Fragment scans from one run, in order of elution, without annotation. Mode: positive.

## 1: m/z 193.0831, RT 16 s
m/z (Th):
193.082 84.959 135.048 133.053 191.083 176.031
Rel. Int.:
100 16 13 7 6 5

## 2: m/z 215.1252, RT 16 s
m/z (Th):
215.123 131.932 155.071 90.974 208.945 97.991 127.988 148.073 190.969
Rel. Int.:
100 10 9 9 9 8 6 6 3

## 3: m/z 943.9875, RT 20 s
m/z (Th):
943.981 190.048 332.853 382.957 814.807 543.961 625.615 518.810 168.026 469.321
Rel. Int.:
100 14 10 10 8 8 8 8 7 7

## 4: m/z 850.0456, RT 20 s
m/z (Th):
807.994 850.038 809.004 299.925 677.534 563.974 675.971 234.963 437.881 188.998
Rel. Int.:
100 37 34 14 11 10 10 9 9 9

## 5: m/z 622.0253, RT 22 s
m/z (Th):
622.032 274.928 393.965 210.924 536.646 203.997 465.877 470.934 411.964 343.845
Rel. Int.:
100 14 14 12 11 9 9 9 9 8

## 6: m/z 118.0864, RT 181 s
m/z (Th):
118.086 106.014
Rel. Int.:
100 9

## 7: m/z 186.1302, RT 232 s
m/z (Th):
163.113 186.131 181.123 178.022 149.037 164.956 171.041 144.087 84.951 164.060
Rel. Int.:
100 49 20 17 16 16 16 14 13 12

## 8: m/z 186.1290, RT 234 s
m/z (Th):
163.113 186.132 181.126 181.949 162.005 159.965 181.046 178.780 156.058 145.106
Rel. Int.:
100 46 38 23 22 18 15 14 14 13

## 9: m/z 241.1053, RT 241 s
m/z (Th):
241.104 200.131 194.979 218.049 161.980 105.032 215.005 232.994 215.931 222.995
Rel. Int.:
100 13 12 12 11 10 10 10 9 8

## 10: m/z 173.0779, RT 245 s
m/z (Th):
173.080 150.013 125.988 98.977 137.023 165.054 146.975 149.982 125.965 126.102
Rel. Int.:
100 25 16 15 14 12 11 11 10 10

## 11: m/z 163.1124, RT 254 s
m/z (Th):
163.113 135.079 107.050 98.022 151.060 136.083 144.000 123.028 159.006 122.017
Rel. Int.:
100 33 21 16 16 13 11 10 9 8

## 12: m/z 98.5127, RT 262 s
m/z (Th):
98.512 87.004 96.010 96.137
Rel. Int.:
100 59 45 11

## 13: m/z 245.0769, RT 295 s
m/z (Th):
245.075 205.013 237.057 169.046 204.972 212.089 220.945 234.024 202.950 142.014
Rel. Int.:
100 22 14 13 12 12 12 12 11 11

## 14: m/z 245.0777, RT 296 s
m/z (Th):
245.074 146.997 243.038 106.089 221.012 140.067 198.975 203.935 222.045 139.959
Rel. Int.:
100 11 10 9 9 8 8 8 8 8

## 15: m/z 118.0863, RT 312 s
m/z (Th):
118.086 107.017
Rel. Int.:
100 9

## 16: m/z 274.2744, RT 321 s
m/z (Th):
261.011 232.952 166.905 191.057 229.973 257.960
Rel. Int.:
100 77 73 73 70 40

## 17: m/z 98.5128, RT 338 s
m/z (Th):
96.006 87.003 79.021 76.978
Rel. Int.:
100 98 90 76

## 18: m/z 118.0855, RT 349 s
m/z (Th):
118.086 102.012
Rel. Int.:
100 14

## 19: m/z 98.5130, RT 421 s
m/z (Th):
96.011 87.003
Rel. Int.:
100 98

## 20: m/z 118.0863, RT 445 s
m/z (Th):
118.086 96.010
Rel. Int.:
100 11

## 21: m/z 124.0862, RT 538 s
m/z (Th):
124.086 114.022
Rel. Int.:
100 10

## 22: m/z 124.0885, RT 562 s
m/z (Th):
124.086 124.038 123.965 124.148 123.988
Rel. Int.:
100 40 8 7 5

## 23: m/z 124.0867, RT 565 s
m/z (Th):
124.087 124.036 123.088 123.965
Rel. Int.:
100 14 13 6

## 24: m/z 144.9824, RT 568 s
m/z (Th):
121.967 144.980 131.961 84.967 97.992
Rel. Int.:
100 73 12 6 4

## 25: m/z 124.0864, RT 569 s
m/z (Th):
124.085 83.058
Rel. Int.:
100 8

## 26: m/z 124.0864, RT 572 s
m/z (Th):
124.087 90.947 115.946
Rel. Int.:
100 11 7

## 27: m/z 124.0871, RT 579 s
m/z (Th):
124.086 83.062 115.963 102.953
Rel. Int.:
100 9 6 5

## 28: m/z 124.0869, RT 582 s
m/z (Th):
124.086 113.002 115.963
Rel. Int.:
100 11 4

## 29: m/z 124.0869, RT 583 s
m/z (Th):
124.087 83.062 84.054 107.057
Rel. Int.:
100 10 9 5

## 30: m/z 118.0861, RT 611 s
m/z (Th):
118.085 116.966 117.955 117.082
Rel. Int.:
100 10 9 8

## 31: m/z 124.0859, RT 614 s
m/z (Th):
124.086 115.965
Rel. Int.:
100 12

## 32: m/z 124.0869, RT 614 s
m/z (Th):
124.087 124.035 123.969 123.033 123.098
Rel. Int.:
100 38 14 9 9

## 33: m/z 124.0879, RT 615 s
m/z (Th):
124.088 82.947
Rel. Int.:
100 8

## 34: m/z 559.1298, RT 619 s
m/z (Th):
559.130 373.088 301.062 374.100 123.010 225.033 208.015 205.870 432.812 468.912
Rel. Int.:
100 4 4 3 3 3 3 3 3 3

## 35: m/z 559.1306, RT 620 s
m/z (Th):
559.131 373.097 372.099 371.104 225.068 375.104 223.063 287.001 374.107 223.081
Rel. Int.:
100 3 2 1 1 1 1 1 1 1

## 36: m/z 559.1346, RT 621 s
m/z (Th):
559.132 373.094 372.107 337.908 225.076 314.882 371.106 373.033 229.030 357.085
Rel. Int.:
100 4 3 1 1 1 1 1 1 1

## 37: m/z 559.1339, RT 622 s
m/z (Th):
559.134 327.201 387.261 223.064 373.105 225.048 487.866 214.018 403.895 309.910
Rel. Int.:
100 7 6 5 4 4 4 4 4 3

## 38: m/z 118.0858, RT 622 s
m/z (Th):
118.087 95.954
Rel. Int.:
100 16

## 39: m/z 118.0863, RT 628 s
m/z (Th):
118.087 117.958 117.068
Rel. Int.:
100 20 12

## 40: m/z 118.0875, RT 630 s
m/z (Th):
118.085 112.970 94.942 85.947
Rel. Int.:
100 6 4 3

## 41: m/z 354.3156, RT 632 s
m/z (Th):
354.320 331.301 332.302 309.982 313.291 122.069 270.912 294.026 237.106 158.965
Rel. Int.:
100 61 24 8 8 7 7 7 7 6

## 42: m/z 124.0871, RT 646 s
m/z (Th):
124.087 124.037 123.963 123.095 122.962 124.016
Rel. Int.:
100 31 27 18 5 5

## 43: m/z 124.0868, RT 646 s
m/z (Th):
124.088 124.037 123.963 123.092 122.967
Rel. Int.:
100 76 25 6 5

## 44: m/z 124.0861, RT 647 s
m/z (Th):
124.086 115.963
Rel. Int.:
100 4

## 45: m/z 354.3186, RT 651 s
m/z (Th):
354.314 331.298 313.292 332.304 99.063 223.134 83.086 307.887 350.775 193.199
Rel. Int.:
100 38 24 19 12 8 7 7 7 7

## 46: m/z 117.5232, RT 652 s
m/z (Th):
111.983 76.933 94.944 85.039
Rel. Int.:
100 92 87 50

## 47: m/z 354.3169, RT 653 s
m/z (Th):
354.318 331.303 332.297 313.298 349.316 131.088 332.354 243.215 90.980 129.073
Rel. Int.:
100 65 23 16 15 14 8 7 7 7

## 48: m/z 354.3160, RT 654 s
m/z (Th):
354.317 331.301 113.081 79.023 313.295 170.028 279.154 332.312 289.102 128.097
Rel. Int.:
100 63 13 11 11 9 9 9 9 9

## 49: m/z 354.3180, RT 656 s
m/z (Th):
354.322 331.307 332.306 313.292 314.296 349.316 216.000 293.070 303.257 95.016
Rel. Int.:
100 77 37 23 22 16 14 11 11 11

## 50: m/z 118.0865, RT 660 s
m/z (Th):
118.087 76.934
Rel. Int.:
100 13

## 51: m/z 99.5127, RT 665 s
m/z (Th):
99.511 97.010 97.510 88.005
Rel. Int.:
100 61 31 17

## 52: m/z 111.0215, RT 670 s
m/z (Th):
97.010 106.014 88.005 109.020 100.018 107.014 89.005 98.007
Rel. Int.:
100 37 25 19 18 14 12 12

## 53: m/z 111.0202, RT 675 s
m/z (Th):
97.010 88.005 100.013 106.012 109.020 111.021 98.006 107.013 108.015 101.945
Rel. Int.:
100 61 36 35 34 22 22 21 11 9

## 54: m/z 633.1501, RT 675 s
m/z (Th):
633.152 225.041 299.063 223.062 591.702 372.104 296.894 167.053 190.913 285.023
Rel. Int.:
100 8 6 5 4 4 3 3 3 3

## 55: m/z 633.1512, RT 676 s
m/z (Th):
633.153 225.044 373.097 372.106 371.105 299.081 357.070 223.069 356.075 447.129
Rel. Int.:
100 3 2 2 2 2 1 1 1 1

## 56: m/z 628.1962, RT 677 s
m/z (Th):
371.100 299.065 223.064 285.003 447.124 287.009 355.077 225.038 301.060 359.028
Rel. Int.:
100 38 35 28 26 25 23 22 20 20

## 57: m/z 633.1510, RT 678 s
m/z (Th):
633.152 373.103 372.098 357.064 448.123 301.072 371.102 267.997 406.889 587.992
Rel. Int.:
100 5 3 3 3 2 2 1 1 1

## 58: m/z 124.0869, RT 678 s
m/z (Th):
124.088 123.087 123.962 122.967 122.948 124.019 124.037
Rel. Int.:
100 21 12 7 6 5 4

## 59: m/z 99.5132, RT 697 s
m/z (Th):
99.512 97.009 88.505 88.009
Rel. Int.:
100 40 26 20

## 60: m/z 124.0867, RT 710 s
m/z (Th):
124.087 105.953
Rel. Int.:
100 3

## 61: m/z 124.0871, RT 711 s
m/z (Th):
124.087 123.964 124.037 123.092 124.010 123.074
Rel. Int.:
100 31 26 9 3 2

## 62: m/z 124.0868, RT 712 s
m/z (Th):
124.086 83.065
Rel. Int.:
100 5

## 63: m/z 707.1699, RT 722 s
m/z (Th):
707.170 223.059 357.071 705.444 447.119 190.061 337.109 194.018 333.940 647.426
Rel. Int.:
100 3 3 3 2 2 2 2 2 2

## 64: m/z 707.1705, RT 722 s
m/z (Th):
707.171 373.099 371.102 447.120 372.101 297.085 445.120 356.072 703.211 360.038
Rel. Int.:
100 2 2 1 1 1 1 1 1 1

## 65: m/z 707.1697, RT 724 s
m/z (Th):
707.169 373.100 297.079 371.101 429.084 447.115 374.109 225.059 299.061 357.050
Rel. Int.:
100 2 2 2 2 1 1 1 1 1

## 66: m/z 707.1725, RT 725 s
m/z (Th):
707.169 373.101 622.020 149.065 579.986 374.095 432.093 359.791 241.941 541.138
Rel. Int.:
100 4 3 3 3 3 3 2 2 2

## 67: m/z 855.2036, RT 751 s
m/z (Th):
855.205 356.070 371.098 373.101 287.005 300.062 374.102 853.559 147.063 355.059
Rel. Int.:
100 8 8 8 6 6 6 5 5 5

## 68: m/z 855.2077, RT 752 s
m/z (Th):
855.209 355.071 371.101 372.116 446.125 297.082 357.081 285.003 225.047 223.073
Rel. Int.:
100 9 6 6 6 6 5 5 4 4

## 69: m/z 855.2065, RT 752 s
m/z (Th):
855.208 355.065 446.127 371.100 357.069 372.108 449.119 850.071 373.096 852.577
Rel. Int.:
100 8 7 5 5 5 5 3 3 3

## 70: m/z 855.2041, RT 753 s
m/z (Th):
855.206 300.064 429.085 295.914 265.003 325.059 561.343 152.004 225.043 228.036
Rel. Int.:
100 7 7 6 6 6 5 5 5 5

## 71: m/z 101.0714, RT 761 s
m/z (Th):
101.072 89.001
Rel. Int.:
100 9

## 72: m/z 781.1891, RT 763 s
m/z (Th):
781.189 373.098 693.997 371.099 300.061 736.036 355.085 223.063 372.103 297.083
Rel. Int.:
100 6 4 4 4 3 3 2 2 2

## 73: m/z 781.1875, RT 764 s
m/z (Th):
781.187 373.101 371.100 299.060 300.062 447.122 445.118 223.068 372.102 355.069
Rel. Int.:
100 5 4 4 3 3 3 2 2 2

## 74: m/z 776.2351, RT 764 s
m/z (Th):
371.103 355.068 299.061 223.065 445.121 285.016 372.101 225.043 359.031 373.094
Rel. Int.:
100 63 57 53 51 43 42 39 35 30

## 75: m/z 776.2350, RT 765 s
m/z (Th):
355.069 371.098 225.046 223.063 372.100 299.055 359.024 167.054 446.117 285.003
Rel. Int.:
100 98 54 48 46 40 37 32 32 29

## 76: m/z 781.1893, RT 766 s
m/z (Th):
781.188 693.990 301.057 227.046 355.066 373.093 246.923 356.070 371.106 167.053
Rel. Int.:
100 8 7 6 6 5 5 5 5 5

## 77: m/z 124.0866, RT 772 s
m/z (Th):
124.087 115.961
Rel. Int.:
100 1

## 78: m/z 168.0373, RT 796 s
m/z (Th):
168.037 151.011 128.071 140.079 121.074 123.092 151.031 125.071 151.108
Rel. Int.:
100 26 14 12 8 8 8 7 7

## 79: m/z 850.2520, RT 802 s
m/z (Th):
355.070 371.098 299.061 225.044 285.008 445.115 359.026 356.068 446.129 223.061
Rel. Int.:
100 79 71 67 48 46 39 38 35 27

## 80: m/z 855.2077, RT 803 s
m/z (Th):
855.209 371.103 355.070 372.103 299.066 445.122 373.099 447.121 225.042 357.068
Rel. Int.:
100 19 11 11 9 8 8 8 7 7

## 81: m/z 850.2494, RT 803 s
m/z (Th):
355.068 371.099 359.030 285.008 445.120 225.042 299.063 223.061 808.001 372.103
Rel. Int.:
100 83 79 55 54 53 51 44 40 40

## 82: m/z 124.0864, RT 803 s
m/z (Th):
124.086 95.060
Rel. Int.:
100 1

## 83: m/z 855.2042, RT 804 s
m/z (Th):
855.203 299.059 371.099 356.070 359.027 223.063 355.068 357.069 225.039 300.066
Rel. Int.:
100 17 14 13 13 11 11 10 10 10

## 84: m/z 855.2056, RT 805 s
m/z (Th):
855.205 225.040 355.060 359.023 299.063 446.124 223.066 852.243 374.111 810.014
Rel. Int.:
100 38 35 28 19 18 18 17 16 15

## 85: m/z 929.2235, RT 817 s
m/z (Th):
929.222 371.100 445.117 356.072 446.124 299.061 373.100 372.109 223.059 225.042
Rel. Int.:
100 31 27 22 16 16 15 14 14 12

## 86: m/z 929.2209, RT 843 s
m/z (Th):
929.226 371.100 355.072 285.010 359.027 372.102 373.100 300.067 445.118 357.070
Rel. Int.:
100 15 11 9 9 9 8 7 7 6

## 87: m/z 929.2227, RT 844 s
m/z (Th):
929.223 371.103 355.071 373.097 445.126 372.101 429.090 300.060 225.039 299.067
Rel. Int.:
100 14 12 11 9 9 8 8 7 6

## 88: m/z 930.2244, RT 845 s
m/z (Th):
930.226 371.103 355.073 373.096 431.090 357.066 372.094 356.080 303.031 445.113
Rel. Int.:
100 11 9 8 7 6 6 5 4 4

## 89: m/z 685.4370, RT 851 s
m/z (Th):
685.436 253.951 652.817 152.951 590.785 318.872 348.968 277.905 304.900 393.935
Rel. Int.:
100 6 6 6 5 5 5 5 4 4

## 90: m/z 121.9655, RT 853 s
m/z (Th):
121.966 82.935
Rel. Int.:
100 1

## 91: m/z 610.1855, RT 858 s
m/z (Th):
610.185 355.071 299.060 239.097 285.008 356.072 357.068 91.058 225.044 281.048
Rel. Int.:
100 81 50 46 36 31 28 22 21 19

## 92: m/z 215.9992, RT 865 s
m/z (Th):
173.987 87.978 216.000 90.977 80.952 100.114 148.935 175.124 214.168 174.988
Rel. Int.:
100 36 36 15 9 7 7 7 7 6

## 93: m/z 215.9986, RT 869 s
m/z (Th):
173.988 87.979 80.949 215.998 174.996 108.986 160.066 194.986 157.019 213.100
Rel. Int.:
100 71 23 19 14 8 7 7 6 6

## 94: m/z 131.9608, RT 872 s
m/z (Th):
121.966 131.961
Rel. Int.:
100 11

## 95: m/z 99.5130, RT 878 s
m/z (Th):
97.009 98.006 89.004 88.007 83.085 92.945 86.009 79.000
Rel. Int.:
100 27 20 17 12 10 7 7

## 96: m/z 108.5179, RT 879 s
m/z (Th):
98.013 80.940 106.013 100.133 92.952 97.017
Rel. Int.:
100 8 7 6 5 3

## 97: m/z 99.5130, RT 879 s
m/z (Th):
97.010 88.005 98.008 89.003 78.997 92.950 88.126 89.950 94.947 83.997
Rel. Int.:
100 31 20 10 5 3 3 3 3 3

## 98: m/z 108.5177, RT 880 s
m/z (Th):
98.014 107.018 106.013 94.012 88.005 97.010 96.010 98.942 80.941
Rel. Int.:
100 10 3 3 3 3 2 2 2

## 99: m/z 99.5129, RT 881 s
m/z (Th):
97.010 88.005 98.006 89.004 79.003 96.007 74.939 75.945 91.048 97.091
Rel. Int.:
100 44 28 16 5 5 4 4 3 3

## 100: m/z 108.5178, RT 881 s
m/z (Th):
98.014 87.004 96.009 86.010 96.056 91.009 98.943 97.015 91.934 78.000
Rel. Int.:
100 53 51 18 17 11 10 9 9 8

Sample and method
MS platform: maXis 4G
Run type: blank
Study: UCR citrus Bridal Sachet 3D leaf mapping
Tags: citrus, orange, HLB, greening, leaf
